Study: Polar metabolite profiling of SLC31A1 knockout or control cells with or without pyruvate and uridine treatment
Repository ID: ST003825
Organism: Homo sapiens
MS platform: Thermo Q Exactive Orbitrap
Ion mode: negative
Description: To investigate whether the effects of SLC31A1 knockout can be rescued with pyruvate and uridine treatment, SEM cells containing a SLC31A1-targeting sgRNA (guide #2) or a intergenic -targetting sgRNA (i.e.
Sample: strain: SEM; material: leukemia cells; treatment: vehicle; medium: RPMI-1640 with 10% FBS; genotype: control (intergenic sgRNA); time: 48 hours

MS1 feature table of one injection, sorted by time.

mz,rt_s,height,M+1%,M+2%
125.024,183,1.0e5,-,-
413.960,183,8.9e4,-,-
367.971,184,5.1e5,-,-
117.019,184,8.0e5,-,-
876.869,184,4.0e5,-,-
886.860,184,2.6e5,-,-
179.056,184,2.2e5,-,-
149.043,184,2.0e5,-,-
154.970,184,1.4e5,-,-
552.935,184,1.4e5,-,-
177.997,184,1.2e5,-,-
126.020,184,9.7e4,-,-
229.036,184,7.0e4,-,-
393.988,184,7.0e4,-,-
427.879,186,1.2e5,-,-
152.971,186,1.5e6,-,-
274.984,186,1.4e6,-,-
461.908,186,4.9e5,-,-
149.000,186,4.0e5,-,-
114.968,186,3.7e5,-,-
454.969,186,3.0e5,-,-
448.920,186,2.8e5,-,-
171.030,186,2.7e5,-,-
427.171,186,2.3e5,-,-
127.968,186,2.1e5,-,-
140.971,186,1.9e5,-,-
404.931,186,1.7e5,-,-
185.028,186,1.5e5,-,-
89.027,186,1.3e5,-,-
172.958,186,1.1e5,-,-
426.891,187,6.0e5,-,-
426.986,187,4.0e5,-,-
426.861,187,2.6e5,-,-
135.030,187,1.1e6,-,-
89.024,187,8.9e5,-,-
161.009,187,6.1e5,-,-
179.000,187,4.8e5,-,-
216.933,187,2.9e5,-,-
414.919,187,2.8e5,-,-
71.014,187,2.6e5,-,-
162.993,187,2.2e5,-,-
136.041,187,1.8e5,-,-
221.022,187,1.7e5,-,-
193.062,187,1.0e5,-,-
400.949,187,7.9e4,-,-
366.979,189,9.6e5,11,19
396.999,189,9.4e5,-,-
150.986,189,5.6e5,-,-
168.966,189,4.7e5,-,-
190.970,189,4.3e5,-,-
152.983,189,3.0e5,-,-
322.981,189,3.0e5,13,-
200.956,189,2.6e5,-,-
87.045,189,2.5e5,-,-
178.929,189,1.9e5,-,-
96.999,189,1.7e5,-,-
191.020,189,1.6e5,-,-
82.996,189,1.3e5,-,-
325.020,189,9.5e4,-,-
426.914,190,1.5e6,18,-
854.889,190,1.6e6,33,44
426.968,190,9.7e5,-,-
121.983,190,4.2e5,-,-
260.923,190,3.7e5,-,-
426.705,190,3.2e5,-,-
165.993,190,3.1e5,-,-
106.996,190,3.1e5,-,-
126.990,190,1.6e5,-,-
130.051,190,1.5e5,-,-
153.988,192,4.3e5,-,-
137.036,192,2.6e5,-,-
124.003,192,2.4e5,-,-
80.980,192,1.2e5,-,-
136.994,193,9.8e5,-,-
80.965,193,5.9e5,-,-
165.997,193,3.6e5,-,-
844.898,193,3.5e5,-,-
106.736,193,3.3e5,-,-
186.965,193,3.0e5,-,-
148.024,193,2.7e5,-,-
167.958,193,2.5e5,-,-
141.955,193,2.3e5,-,-
179.057,193,2.0e5,-,-
98.025,193,2.0e5,-,-
139.989,195,1.3e6,-,-
430.930,195,1.3e6,-,-
139.964,195,5.6e5,-,-
269.030,195,2.2e5,-,-
335.947,195,2.0e5,-,-
184.894,195,1.7e5,-,-
520.964,196,4.9e5,-,-
230.947,196,8.6e5,-,-
152.982,196,5.5e5,-,-
127.976,196,4.4e5,-,-
308.960,196,3.1e5,-,-
133.051,196,2.8e5,-,-
293.953,196,2.4e5,-,-
220.019,198,1.3e6,-,-
167.989,198,6.8e5,-,-
153.988,198,6.5e5,-,-
